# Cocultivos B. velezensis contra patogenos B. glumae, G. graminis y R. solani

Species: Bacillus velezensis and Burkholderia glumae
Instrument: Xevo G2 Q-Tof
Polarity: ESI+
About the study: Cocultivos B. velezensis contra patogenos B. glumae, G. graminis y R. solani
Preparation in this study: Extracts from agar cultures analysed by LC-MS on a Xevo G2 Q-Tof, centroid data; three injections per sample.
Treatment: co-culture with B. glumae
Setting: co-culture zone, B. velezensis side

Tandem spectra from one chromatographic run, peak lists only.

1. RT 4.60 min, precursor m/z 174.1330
<Mz>91.058 92.064 117.062 118.068 130.067 143.075 144.084 145.089 158.098 159.106</Mz>
<height>28 20 48 21 24 21 100 33 61 15</height>

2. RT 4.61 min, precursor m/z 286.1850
<Mz>129.071 156.085 157.092 170.100 171.106 172.115 182.104 184.116 197.125 198.926</Mz>
<height>5 17 13 100 72 22 5 21 5 8</height>

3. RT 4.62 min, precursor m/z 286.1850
<Mz>91.058 129.076 146.077 156.084 157.090 166.989 170.100 171.107 172.113 184.116</Mz>
<height>4 4 5 24 11 4 100 75 19 24</height>

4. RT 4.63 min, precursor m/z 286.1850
<Mz>128.066 129.071 156.084 157.091 170.100 171.107 172.116 184.116 198.128 240.182</Mz>
<height>7 5 22 17 100 67 27 17 7 5</height>

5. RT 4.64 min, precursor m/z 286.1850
<Mz>156.084 157.089 168.086 170.100 171.107 172.114 184.116 185.119 197.121 198.133</Mz>
<height>34 14 8 100 63 21 31 6 5 5</height>

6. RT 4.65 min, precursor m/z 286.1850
<Mz>129.070 156.084 157.091 170.100 171.107 172.113 184.116 185.120 197.123 198.127</Mz>
<height>8 31 20 100 66 17 22 6 6 9</height>

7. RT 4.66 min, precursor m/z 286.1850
<Mz>155.084 156.084 157.091 166.983 170.100 171.107 172.113 183.108 184.116 240.180</Mz>
<height>11 25 14 7 100 56 15 6 33 6</height>

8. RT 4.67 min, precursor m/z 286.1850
<Mz>156.086 157.088 158.097 169.091 170.100 171.108 172.114 184.115 185.127 196.107</Mz>
<height>24 18 8 10 100 56 16 33 7 7</height>

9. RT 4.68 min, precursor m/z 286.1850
<Mz>128.066 156.085 157.090 170.100 171.105 172.114 183.107 184.103 184.115 196.115</Mz>
<height>6 28 19 100 55 14 5 5 15 8</height>

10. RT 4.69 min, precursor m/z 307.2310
<Mz>95.053 109.066 165.131 207.883 209.877 210.879 227.890 228.889 245.900 250.903</Mz>
<height>10 12 14 8 100 7 18 8 11 9</height>

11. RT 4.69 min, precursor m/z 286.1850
<Mz>156.084 157.094 170.100 171.107 172.111 173.119 182.101 184.117 240.179 286.182</Mz>
<height>19 10 100 81 17 5 4 21 8 6</height>

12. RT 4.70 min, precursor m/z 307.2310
<Mz>95.086 96.056 109.070 165.128 207.884 209.878 210.881 227.889 250.903</Mz>
<height>4 3 12 4 8 100 18 31 9</height>

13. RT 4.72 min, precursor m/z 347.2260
<Mz>91.061 106.070 132.084 134.091 134.102 145.090 158.104 159.109 174.132 175.134</Mz>
<height>24 33 41 23 56 34 29 20 100 24</height>

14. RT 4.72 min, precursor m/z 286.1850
<Mz>156.084 157.091 170.100 171.108 172.119 184.114 185.118 196.117 197.125 240.181</Mz>
<height>28 13 100 68 8 26 6 6 5 6</height>

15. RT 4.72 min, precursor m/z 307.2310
<Mz>105.074 109.069 165.127 193.879 207.885 209.877 210.883 227.888 228.894 250.902</Mz>
<height>7 16 13 6 12 100 16 35 6 10</height>

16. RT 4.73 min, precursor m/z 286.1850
<Mz>129.072 156.084 157.093 170.099 171.107 172.113 184.115 196.114 198.935 240.183</Mz>
<height>5 26 9 100 62 19 15 3 3 4</height>

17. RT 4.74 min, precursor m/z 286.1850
<Mz>106.087 129.074 142.080 156.084 157.089 170.100 171.107 172.115 184.117 198.135</Mz>
<height>6 10 8 33 18 100 81 20 38 9</height>

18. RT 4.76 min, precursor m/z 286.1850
<Mz>129.070 156.083 157.092 169.091 170.100 171.107 172.113 184.117 185.119 196.114</Mz>
<height>9 29 13 5 100 68 18 34 12 7</height>

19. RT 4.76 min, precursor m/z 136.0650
<Mz>92.026 93.032 94.041 109.052 119.039</Mz>
<height>36 8 10 7 100</height>

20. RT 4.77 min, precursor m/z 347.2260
<Mz>106.071 132.086 134.100 145.099 158.100 159.104 170.101 174.130 175.132 186.035</Mz>
<height>19 26 26 29 72 24 20 100 19 14</height>

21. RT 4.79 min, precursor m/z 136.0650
<Mz>67.030 77.047 91.059 92.026 92.033 93.026 93.093 108.011 119.038 136.062</Mz>
<height>4 7 5 29 8 4 4 3 100 11</height>

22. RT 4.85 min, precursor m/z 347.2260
<Mz>132.079 144.088 145.104 158.105 159.107 174.130 176.111 178.078 278.170 317.209</Mz>
<height>13 27 13 39 39 100 24 14 12 27</height>

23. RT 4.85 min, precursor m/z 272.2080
<Mz>158.101 173.119 174.131 184.115 185.120 198.131 199.140 200.147 214.165 215.170</Mz>
<height>43 35 32 61 31 45 68 92 100 54</height>

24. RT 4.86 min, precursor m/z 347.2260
<Mz>132.085 134.094 144.087 146.098 158.099 174.131 196.122 219.091 268.068 287.852</Mz>
<height>23 6 7 6 14 100 6 20 10 6</height>

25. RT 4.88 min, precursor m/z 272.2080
<Mz>157.092 158.100 170.100 184.117 185.122 198.132 199.138 200.148 214.163 215.169</Mz>
<height>51 54 30 58 46 69 100 83 74 36</height>

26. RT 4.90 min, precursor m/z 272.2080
<Mz>156.084 159.105 170.101 171.109 184.117 198.128 199.137 200.148 214.160 215.171</Mz>
<height>70 41 64 54 92 58 52 100 78 79</height>

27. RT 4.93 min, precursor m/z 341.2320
<Mz>118.071 130.065 132.087 134.108 135.108 162.095 176.119 267.103 299.192 341.230</Mz>
<height>12 26 8 14 9 100 21 9 8 21</height>

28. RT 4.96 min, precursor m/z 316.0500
<Mz>77.042 91.057 92.030 107.053 121.067 122.072 135.047 136.025 166.993 179.998</Mz>
<height>9 8 3 10 100 6 47 26 4 22</height>

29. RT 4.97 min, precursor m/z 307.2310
<Mz>79.059 91.057 93.074 97.067 105.073 109.067 192.872 209.879 210.879 227.891</Mz>
<height>10 12 9 9 11 100 9 81 13 19</height>

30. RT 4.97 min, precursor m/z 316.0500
<Mz>77.041 78.048 91.058 107.053 121.068 122.071 135.048 136.024 136.050 179.997</Mz>
<height>13 4 9 10 100 10 57 26 4 31</height>
